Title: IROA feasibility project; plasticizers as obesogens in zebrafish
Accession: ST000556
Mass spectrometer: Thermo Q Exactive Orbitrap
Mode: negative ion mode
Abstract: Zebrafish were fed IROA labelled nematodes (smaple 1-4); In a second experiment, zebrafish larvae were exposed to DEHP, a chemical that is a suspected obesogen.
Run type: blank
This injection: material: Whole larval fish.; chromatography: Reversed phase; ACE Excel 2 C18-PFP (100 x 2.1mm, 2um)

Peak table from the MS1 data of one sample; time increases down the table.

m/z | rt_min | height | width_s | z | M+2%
180.900 | 8.44 | 1.9e4 | 21 | - | -
78.958 | 8.44 | 1.7e4 | 6 | - | -
365.137 | 8.45 | 2.2e4 | 3 | 1 | -
112.989 | 8.45 | 5.4e4 | 4 | - | -
375.166 | 8.45 | 3.2e4 | 4 | 1 | -
102.949 | 8.46 | 1.7e4 | 22 | - | -
248.960 | 8.47 | 8.9e4 | 21 | 1 | -
187.097 | 8.47 | 3.0e4 | 8 | - | -
259.155 | 8.47 | 2.9e4 | 2 | - | -
146.966 | 8.49 | 2.0e4 | 22 | - | -
71.012 | 8.49 | 3.7e4 | 1 | - | -
273.098 | 8.49 | 3.6e4 | 2 | - | -
170.871 | 8.49 | 3.3e4 | 1 | - | -
172.868 | 8.49 | 1.8e4 | 2 | - | -
162.839 | 8.49 | 1.7e5 | 1 | - | -
164.836 | 8.49 | 5.2e4 | 1 | - | -
170.834 | 8.49 | 2.4e4 | 1 | - | -
168.836 | 8.49 | 2.1e4 | 1 | - | -
172.830 | 8.49 | 1.7e4 | 1 | - | -
158.216 | 8.50 | 2.6e4 | 2 | - | -
146.025 | 8.50 | 2.6e4 | 3 | - | -
217.108 | 8.50 | 2.2e4 | 2 | - | -
306.007 | 8.50 | 2.1e4 | 3 | - | -
135.031 | 8.50 | 1.7e4 | 1 | - | -
384.021 | 8.50 | 1.2e5 | 3 | 1 | -
292.037 | 8.50 | 6.0e4 | 3 | - | -
317.038 | 8.50 | 4.4e4 | 3 | - | -
510.141 | 8.50 | 2.5e4 | 2 | - | -
73.065 | 8.50 | 2.3e4 | 1 | - | -
290.040 | 8.50 | 1.6e5 | 3 | - | -
241.961 | 8.50 | 6.8e4 | 3 | - | -
71.013 | 8.51 | 1.8e5 | 2 | - | -
742.227 | 8.51 | 1.1e5 | 2 | - | -
736.212 | 8.51 | 9.9e4 | 2 | - | -
159.006 | 8.51 | 4.6e4 | 2 | - | -
509.136 | 8.51 | 1.3e5 | 2 | - | -
344.058 | 8.51 | 1.0e5 | 3 | 1 | -
503.121 | 8.51 | 9.7e4 | 2 | - | -
92.025 | 8.51 | 6.4e4 | 4 | - | -
215.010 | 8.51 | 6.3e4 | 6 | - | -
549.125 | 8.51 | 5.5e4 | 2 | - | -
758.186 | 8.51 | 5.4e4 | 2 | - | -
352.040 | 8.51 | 3.7e4 | 2 | - | -
132.030 | 8.51 | 3.5e4 | 2 | - | -
179.991 | 8.51 | 1.6e4 | 2 | - | -
362.040 | 8.52 | 6.3e4 | 3 | - | -
525.101 | 8.52 | 5.1e4 | 2 | - | -
257.934 | 8.52 | 4.6e4 | 3 | - | -
167.035 | 8.52 | 4.6e4 | 2 | - | -
330.059 | 8.52 | 4.1e4 | 1 | - | -
340.015 | 8.52 | 1.6e4 | 2 | - | -
92.007 | 8.52 | 8.5e4 | 31 | - | -
390.040 | 8.52 | 4.0e4 | 3 | - | -
531.118 | 8.52 | 3.3e4 | 3 | - | -
123.045 | 8.52 | 3.3e4 | 2 | - | -
73.065 | 8.52 | 2.4e4 | 1 | - | -
291.044 | 8.53 | 1.7e4 | 3 | - | -
160.842 | 8.53 | 1.8e5 | 1 | - | -
164.836 | 8.53 | 5.4e4 | 1 | - | -
312.023 | 8.53 | 4.5e4 | 3 | - | -
452.008 | 8.53 | 2.8e4 | 3 | - | -
220.939 | 8.53 | 2.2e4 | 3 | - | -
90.980 | 8.53 | 1.6e4 | 39 | - | -
170.871 | 8.53 | 4.5e4 | 2 | - | -
170.834 | 8.53 | 2.7e4 | 1 | - | -
172.830 | 8.53 | 1.9e4 | 1 | - | -
172.867 | 8.53 | 1.8e4 | 1 | - | -
168.836 | 8.53 | 1.8e4 | 1 | - | -
305.124 | 8.53 | 1.7e4 | 2 | - | -
119.947 | 8.54 | 3.5e4 | 88 | - | -
110.970 | 8.54 | 2.8e4 | 17 | - | -
130.965 | 8.54 | 1.9e4 | 87 | - | -
152.978 | 8.54 | 3.5e4 | 40 | - | -
92.025 | 8.55 | 6.1e4 | 1 | - | -
156.975 | 8.55 | 4.2e4 | 25 | - | -
361.224 | 8.55 | 3.8e4 | 3 | 1 | -
78.958 | 8.55 | 1.8e4 | 10 | - | -
121.030 | 8.56 | 1.2e5 | 3 | - | -
329.160 | 8.57 | 4.2e4 | 2 | 1 | -
263.051 | 8.57 | 3.4e4 | 2 | 1 | -
365.136 | 8.57 | 2.4e4 | 3 | 1 | 28
257.034 | 8.57 | 4.5e4 | 3 | 1 | -
325.021 | 8.57 | 1.8e4 | 2 | - | -
112.989 | 8.58 | 5.4e4 | 3 | - | -
92.025 | 8.59 | 5.6e4 | 2 | - | -
241.108 | 8.59 | 3.0e4 | 3 | 1 | -
317.161 | 8.59 | 3.0e4 | 5 | - | -
192.018 | 8.59 | 2.0e4 | 2 | 2 | -
88.003 | 8.59 | 1.1e5 | 6 | - | -
273.098 | 8.59 | 2.6e4 | 4 | - | -
317.123 | 8.61 | 7.3e4 | 2 | 1 | -
271.118 | 8.61 | 2.9e4 | 2 | - | -
307.095 | 8.61 | 2.2e4 | 2 | 1 | 44
273.134 | 8.61 | 1.8e4 | 3 | - | -
240.928 | 8.61 | 1.6e4 | 28 | - | -
158.979 | 8.62 | 9.8e4 | 89 | - | -
175.097 | 8.62 | 4.2e4 | 10 | 1 | -
92.025 | 8.63 | 5.9e4 | 14 | - | -
229.107 | 8.63 | 3.2e4 | 5 | - | -
187.097 | 8.63 | 2.7e4 | 11 | - | -
83.036 | 8.63 | 1.6e4 | 12 | - | -
84.990 | 8.63 | 2.5e4 | 63 | - | -
441.248 | 8.64 | 3.8e4 | 2 | - | -
433.227 | 8.64 | 3.7e4 | 2 | 1 | -
361.224 | 8.65 | 5.6e4 | 2 | 1 | -
215.092 | 8.65 | 3.7e4 | 3 | - | -
198.087 | 8.67 | 5.4e4 | 2 | - | -
232.915 | 8.67 | 3.4e4 | 87 | - | -
440.888 | 8.67 | 1.7e4 | 86 | - | -
88.003 | 8.68 | 1.0e5 | 5 | - | -
213.077 | 8.68 | 3.1e4 | 2 | - | -
92.928 | 8.68 | 2.7e4 | 46 | - | -
94.925 | 8.68 | 1.8e4 | 40 | - | -
449.169 | 8.69 | 7.5e4 | 3 | 1 | -
403.163 | 8.69 | 6.1e4 | 3 | 1 | 4
305.161 | 8.69 | 2.0e4 | 3 | - | -
175.959 | 8.70 | 8.7e4 | 89 | - | -
145.087 | 8.70 | 2.0e4 | 5 | - | -
241.107 | 8.71 | 6.8e4 | 3 | 1 | -
305.124 | 8.71 | 4.6e4 | 2 | 1 | -
295.095 | 8.71 | 2.8e4 | 2 | - | -
204.973 | 8.71 | 1.9e4 | 2 | - | -
361.224 | 8.72 | 1.5e5 | 3 | 1 | 2
112.979 | 8.73 | 1.7e4 | 17 | - | -
217.108 | 8.73 | 4.1e4 | 3 | 1 | -
293.079 | 8.73 | 3.1e4 | 2 | 1 | 36
273.098 | 8.73 | 1.8e4 | 2 | - | -
239.092 | 8.74 | 4.2e4 | 2 | - | -
257.104 | 8.74 | 4.0e4 | 3 | 1 | -
261.135 | 8.74 | 3.2e4 | 3 | - | -
127.077 | 8.74 | 2.9e4 | 5 | - | -
182.989 | 8.75 | 1.5e5 | 27 | - | -
228.994 | 8.75 | 3.2e4 | 26 | - | -
229.107 | 8.75 | 2.1e4 | 2 | - | -
239.054 | 8.75 | 3.0e4 | 5 | - | -
304.914 | 8.76 | 6.9e4 | 87 | - | -
88.003 | 8.77 | 7.8e4 | 2 | - | -
164.957 | 8.77 | 6.6e4 | 88 | - | -
90.998 | 8.77 | 2.1e4 | 17 | - | -
481.265 | 8.77 | 1.7e4 | 2 | 1 | -
317.161 | 8.77 | 2.4e4 | 3 | - | -
274.070 | 8.78 | 2.5e4 | 2 | - | -
88.003 | 8.78 | 8.1e4 | 5 | - | -
178.948 | 8.78 | 6.0e4 | 88 | - | -
78.958 | 8.79 | 1.6e4 | 23 | - | -
457.230 | 8.79 | 3.0e4 | 2 | 1 | -
465.245 | 8.79 | 2.9e4 | 2 | - | -
227.093 | 8.80 | 2.0e4 | 2 | - | -
164.927 | 8.80 | 1.8e5 | 88 | - | -
180.973 | 8.80 | 1.7e5 | 88 | - | -
176.960 | 8.81 | 3.9e4 | 88 | - | -
387.203 | 8.81 | 2.5e4 | 4 | 1 | -
90.998 | 8.82 | 2.0e4 | 1 | - | -
226.966 | 8.82 | 1.7e4 | 87 | - | -
347.135 | 8.83 | 2.1e4 | 3 | - | -
305.161 | 8.83 | 4.8e4 | 3 | 1 | -
155.071 | 8.83 | 3.3e4 | 3 | - | -
157.087 | 8.83 | 3.2e4 | 16 | - | -
185.082 | 8.84 | 2.8e4 | 3 | - | -
213.114 | 8.84 | 2.0e4 | 3 | - | -
292.030 | 8.84 | 2.1e4 | 2 | - | -
294.029 | 8.84 | 2.0e4 | 2 | - | -
113.061 | 8.84 | 1.8e4 | 4 | - | -
198.086 | 8.85 | 1.1e5 | 2 | - | -
199.043 | 8.85 | 2.8e4 | 2 | - | -
90.998 | 8.86 | 2.1e4 | 2 | - | -
201.077 | 8.87 | 9.1e4 | 3 | 1 | -
92.025 | 8.87 | 5.6e4 | 6 | - | -
537.280 | 8.87 | 2.0e4 | 2 | - | -
180.900 | 8.87 | 1.8e4 | 87 | - | -
166.924 | 8.88 | 6.1e4 | 88 | - | -
200.129 | 8.88 | 4.8e4 | 2 | 1 | -
529.261 | 8.88 | 1.9e4 | 2 | - | -
201.114 | 8.88 | 3.3e4 | 3 | 1 | -
259.119 | 8.88 | 2.3e4 | 3 | - | -
317.196 | 8.89 | 2.5e4 | 2 | - | -
261.135 | 8.89 | 1.3e5 | 2 | 1 | -
329.122 | 8.89 | 1.7e4 | 2 | - | -
317.123 | 8.90 | 2.5e4 | 2 | 1 | -
112.979 | 8.90 | 2.0e4 | 5 | - | -
135.045 | 8.90 | 1.9e4 | 3 | - | -
271.118 | 8.90 | 1.8e4 | 4 | - | -
437.211 | 8.90 | 2.6e4 | 2 | 1 | -
231.124 | 8.90 | 2.4e4 | 4 | - | -
453.246 | 8.91 | 1.2e5 | 2 | - | -
445.227 | 8.91 | 1.0e5 | 2 | 1 | -
215.092 | 8.91 | 2.3e4 | 3 | - | -
107.025 | 8.91 | 2.2e4 | 21 | - | -
467.211 | 8.91 | 2.0e4 | 2 | - | -
452.243 | 8.91 | 2.0e4 | 2 | - | -
475.229 | 8.91 | 1.9e4 | 2 | - | -
444.226 | 8.91 | 1.7e4 | 2 | - | -
226.928 | 8.91 | 1.9e4 | 88 | - | -
321.155 | 8.91 | 1.9e4 | 2 | 1 | -
294.028 | 8.91 | 1.9e4 | 2 | - | -
162.020 | 8.91 | 8.3e4 | 2 | 1 | -
199.026 | 8.91 | 3.1e4 | 2 | 2 | -
319.139 | 8.91 | 1.8e4 | 3 | 1 | -
292.030 | 8.92 | 1.6e4 | 2 | - | -
317.161 | 8.92 | 6.2e4 | 3 | 1 | -
353.137 | 8.92 | 1.6e4 | 2 | - | -
112.999 | 8.93 | 7.1e4 | 52 | - | -
361.224 | 8.93 | 5.6e4 | 3 | 1 | -
179.035 | 8.93 | 2.5e4 | 3 | - | -
287.114 | 8.94 | 1.7e4 | 3 | - | -
112.989 | 8.94 | 5.8e4 | 21 | - | -
197.082 | 8.94 | 2.2e4 | 2 | - | -
92.025 | 8.95 | 5.7e4 | 2 | - | -
90.998 | 8.96 | 2.3e4 | 11 | - | -
372.902 | 8.97 | 2.3e4 | 85 | - | -
92.025 | 8.98 | 5.8e4 | 3 | - | -
259.119 | 8.98 | 1.9e4 | 3 | - | -
151.040 | 8.98 | 3.2e4 | 8 | - | -
229.107 | 9.00 | 3.9e4 | 2 | 1 | -
345.155 | 9.00 | 2.2e4 | 3 | 1 | -
273.134 | 9.00 | 1.9e4 | 5 | 1 | -
231.124 | 9.01 | 3.9e4 | 2 | 1 | -
112.979 | 9.01 | 2.3e4 | 6 | - | -
199.097 | 9.01 | 4.2e4 | 2 | 1 | -
333.155 | 9.02 | 3.2e4 | 3 | 1 | -
300.901 | 9.02 | 1.7e4 | 87 | - | -
173.082 | 9.02 | 6.7e4 | 3 | 1 | -
241.108 | 9.02 | 2.0e4 | 4 | - | -
241.038 | 9.02 | 1.8e4 | 2 | - | -
429.210 | 9.02 | 1.8e4 | 5 | 1 | -
88.003 | 9.04 | 5.6e4 | 2 | - | -
93.007 | 9.04 | 3.4e4 | 9 | - | -
363.203 | 9.04 | 1.9e4 | 2 | - | -
305.161 | 9.05 | 3.1e4 | 3 | 1 | -
155.071 | 9.05 | 2.6e4 | 4 | - | -
92.025 | 9.06 | 5.7e4 | 3 | - | -
310.930 | 9.07 | 7.8e4 | 87 | - | -
85.004 | 9.07 | 1.7e5 | 8 | - | -
88.003 | 9.07 | 5.5e4 | 2 | - | -
243.946 | 9.07 | 1.6e4 | 87 | - | -
231.087 | 9.08 | 1.8e4 | 2 | - | -
199.097 | 9.08 | 1.3e5 | 3 | 1 | -
83.036 | 9.09 | 1.8e4 | 4 | - | -
92.025 | 9.09 | 5.6e4 | 3 | - | -
112.989 | 9.10 | 5.2e4 | 8 | - | -
149.024 | 9.10 | 3.4e4 | 17 | - | -
215.093 | 9.10 | 1.6e4 | 3 | - | -
98.024 | 9.11 | 2.0e4 | 13 | - | -
391.197 | 9.11 | 2.0e4 | 4 | - | -
375.202 | 9.12 | 2.6e4 | 3 | 1 | -
299.114 | 9.14 | 2.1e4 | 2 | - | -
234.096 | 9.15 | 2.7e4 | 2 | - | -
242.114 | 9.16 | 4.5e4 | 2 | - | -
305.161 | 9.16 | 4.5e4 | 3 | 1 | -
92.025 | 9.17 | 6.1e4 | 4 | - | -
363.202 | 9.18 | 3.2e4 | 3 | 1 | -
273.134 | 9.18 | 2.4e4 | 3 | - | -
227.092 | 9.18 | 2.1e4 | 3 | - | -
164.036 | 9.18 | 2.1e4 | 2 | - | -
160.976 | 9.18 | 1.8e4 | 87 | - | -
241.108 | 9.18 | 3.0e4 | 3 | - | -
321.155 | 9.18 | 2.2e4 | 5 | 1 | -
345.154 | 9.20 | 1.6e4 | 3 | - | -
130.984 | 9.20 | 1.6e4 | 85 | - | -
319.131 | 9.20 | 3.9e4 | 3 | 1 | -
90.998 | 9.21 | 2.1e4 | 10 | - | -
252.137 | 9.22 | 2.4e4 | 3 | - | -
112.989 | 9.22 | 5.9e4 | 7 | - | -
243.124 | 9.23 | 6.4e4 | 3 | 1 | -
253.145 | 9.23 | 2.8e4 | 3 | 1 | -
271.050 | 9.23 | 8.2e4 | 2 | 1 | -
277.067 | 9.23 | 6.1e4 | 2 | 1 | -
339.037 | 9.23 | 2.6e4 | 2 | - | -
125.097 | 9.23 | 2.2e4 | 2 | - | -
347.123 | 9.24 | 6.7e4 | 2 | 1 | -
98.024 | 9.24 | 1.8e4 | 23 | - | -
361.139 | 9.25 | 5.4e4 | 2 | 1 | -
78.958 | 9.25 | 1.7e4 | 3 | - | -
85.004 | 9.25 | 1.6e5 | 8 | - | -
92.025 | 9.25 | 6.2e4 | 6 | 1 | -
93.007 | 9.25 | 3.7e4 | 19 | - | -
239.092 | 9.26 | 2.3e4 | 4 | - | -
163.116 | 9.26 | 3.9e4 | 2 | - | -
151.040 | 9.26 | 1.9e4 | 3 | - | -
83.036 | 9.27 | 1.6e4 | 10 | - | -
90.998 | 9.29 | 2.2e4 | 3 | - | -
171.103 | 9.29 | 7.7e4 | 2 | 1 | -
78.958 | 9.30 | 1.7e4 | 6 | - | -
145.087 | 9.30 | 6.1e4 | 9 | 1 | -
229.107 | 9.30 | 2.4e4 | 3 | - | -
179.035 | 9.31 | 2.6e4 | 3 | - | -
231.124 | 9.32 | 1.8e4 | 4 | - | -
259.119 | 9.33 | 9.4e4 | 3 | 1 | -
249.032 | 9.33 | 2.8e4 | 5 | 1 | -
206.033 | 9.33 | 2.1e4 | 2 | - | -
112.989 | 9.35 | 5.3e4 | 4 | - | -
273.134 | 9.35 | 2.3e4 | 3 | 1 | -
85.004 | 9.35 | 1.5e5 | 13 | - | -
90.998 | 9.36 | 2.2e4 | 3 | - | -
92.025 | 9.37 | 5.4e4 | 2 | - | -
199.097 | 9.38 | 4.6e4 | 4 | 1 | -
243.124 | 9.38 | 3.6e4 | 6 | - | -
92.928 | 9.38 | 1.8e4 | 9 | - | -
378.919 | 9.40 | 4.4e4 | 87 | - | -
315.146 | 9.41 | 2.0e4 | 3 | - | -
236.097 | 9.42 | 3.6e4 | 2 | 1 | -
215.092 | 9.43 | 1.3e5 | 2 | 1 | -
229.144 | 9.43 | 2.3e4 | 6 | 1 | -
283.080 | 9.43 | 1.8e4 | 2 | - | -
92.025 | 9.47 | 5.5e4 | 5 | - | -
259.119 | 9.47 | 2.1e4 | 3 | - | -
214.144 | 9.47 | 1.5e5 | 2 | 1 | -
239.092 | 9.47 | 2.5e4 | 3 | - | -
112.979 | 9.47 | 2.0e4 | 4 | - | -
169.087 | 9.48 | 2.4e4 | 7 | - | -
83.036 | 9.48 | 1.8e4 | 15 | - | -
197.963 | 9.48 | 2.8e4 | 85 | - | -
273.134 | 9.48 | 2.0e4 | 3 | - | -
343.213 | 9.49 | 7.0e4 | 4 | 1 | -
227.093 | 9.50 | 1.2e5 | 3 | 1 | -
257.103 | 9.50 | 4.7e4 | 3 | 1 | -
92.928 | 9.50 | 1.9e4 | 11 | - | -
83.024 | 9.52 | 1.1e5 | 23 | - | -
514.895 | 9.53 | 1.7e4 | 45 | - | -
112.989 | 9.54 | 5.2e4 | 11 | - | -
221.082 | 9.54 | 3.5e4 | 2 | 1 | -
193.050 | 9.54 | 1.7e4 | 3 | - | -
114.990 | 9.55 | 3.5e4 | 88 | - | -
93.007 | 9.55 | 3.6e4 | 13 | - | -
201.114 | 9.55 | 5.4e4 | 2 | 1 | -
112.998 | 9.56 | 6.3e4 | 7 | - | -
245.139 | 9.56 | 1.8e4 | 2 | - | -
189.017 | 9.56 | 1.6e4 | 3 | - | -
85.004 | 9.57 | 1.5e5 | 7 | - | -
90.998 | 9.57 | 2.5e4 | 21 | - | -
112.979 | 9.57 | 2.0e4 | 13 | - | -
243.124 | 9.59 | 5.9e4 | 2 | 1 | -
104.954 | 9.59 | 6.9e4 | 88 | - | -
231.932 | 9.59 | 2.0e4 | 88 | - | -
452.922 | 9.60 | 1.7e4 | 65 | - | -
219.893 | 9.60 | 1.8e4 | 8 | - | -
335.136 | 9.60 | 1.8e4 | 3 | 1 | -
375.167 | 9.61 | 1.7e4 | 3 | 1 | -
471.149 | 9.62 | 2.9e4 | 2 | 1 | -
273.134 | 9.65 | 4.4e4 | 3 | 1 | -
343.213 | 9.65 | 2.8e4 | 3 | - | -
213.114 | 9.65 | 2.4e4 | 3 | - | -
96.960 | 9.66 | 4.4e4 | 32 | - | -
146.966 | 9.67 | 2.3e4 | 86 | - | -
83.036 | 9.68 | 1.7e4 | 20 | - | -
85.004 | 9.69 | 1.3e5 | 3 | - | -
93.008 | 9.69 | 3.9e4 | 11 | - | -
245.103 | 9.69 | 2.5e4 | 2 | - | -
235.117 | 9.69 | 1.6e4 | 2 | - | -
167.129 | 9.70 | 1.4e5 | 2 | - | -
171.103 | 9.70 | 6.1e4 | 15 | - | -
159.102 | 9.70 | 9.9e4 | 3 | 1 | -
237.113 | 9.70 | 8.3e4 | 3 | 1 | -
199.097 | 9.70 | 2.4e4 | 3 | - | -
92.928 | 9.70 | 1.8e4 | 20 | - | -
145.052 | 9.71 | 4.4e4 | 3 | - | -
229.145 | 9.72 | 1.9e4 | 3 | - | -
170.944 | 9.73 | 2.6e4 | 87 | - | -
257.139 | 9.74 | 8.6e4 | 3 | 1 | -
153.075 | 9.74 | 7.2e4 | 3 | - | -
189.113 | 9.74 | 3.7e4 | 15 | - | -
193.090 | 9.74 | 2.8e4 | 3 | - | -
144.045 | 9.74 | 2.0e4 | 2 | - | -
289.130 | 9.75 | 2.7e4 | 3 | 1 | -
185.082 | 9.76 | 1.8e4 | 3 | - | -
446.906 | 9.77 | 2.3e4 | 86 | - | -
238.931 | 9.77 | 2.9e4 | 86 | - | -
309.100 | 9.77 | 2.4e4 | 2 | - | -
85.004 | 9.79 | 1.3e5 | 8 | - | -
273.134 | 9.79 | 6.2e4 | 2 | 1 | -
89.024 | 9.80 | 2.4e4 | 4 | - | -
379.196 | 9.81 | 1.8e4 | 2 | 1 | -
245.139 | 9.82 | 5.9e4 | 2 | 1 | -
83.024 | 9.82 | 9.4e4 | 5 | - | -
213.114 | 9.83 | 3.0e4 | 3 | - | -
127.077 | 9.83 | 1.7e4 | 5 | - | -
85.004 | 9.86 | 1.3e5 | 3 | - | -
306.918 | 9.86 | 2.4e4 | 84 | - | -
90.998 | 9.86 | 2.4e4 | 9 | - | -
258.916 | 9.86 | 1.8e4 | 87 | - | -
223.095 | 9.86 | 9.9e4 | 2 | 1 | -
384.936 | 9.86 | 2.5e4 | 78 | - | -
285.065 | 9.86 | 1.7e4 | 2 | - | -
248.960 | 9.87 | 1.1e5 | 87 | - | -
129.976 | 9.87 | 7.4e4 | 87 | - | -
257.139 | 9.87 | 5.5e4 | 4 | 1 | -
316.947 | 9.87 | 5.4e4 | 86 | 1 | -
91.026 | 9.88 | 1.6e4 | 87 | - | -
187.134 | 9.89 | 3.5e4 | 2 | 1 | -
185.082 | 9.89 | 1.9e4 | 4 | - | -
245.139 | 9.89 | 2.3e4 | 3 | - | -
228.994 | 9.90 | 3.3e4 | 24 | - | -
140.986 | 9.91 | 6.3e4 | 89 | - | -
403.197 | 9.91 | 1.7e4 | 11 | 1 | -
151.040 | 9.92 | 3.2e4 | 3 | - | -
112.999 | 9.92 | 6.9e4 | 19 | - | -
113.035 | 9.93 | 1.9e4 | 10 | - | -
112.989 | 9.94 | 5.3e4 | 11 | - | -
343.213 | 9.94 | 3.4e4 | 3 | 1 | -
89.024 | 9.94 | 2.7e4 | 37 | - | -
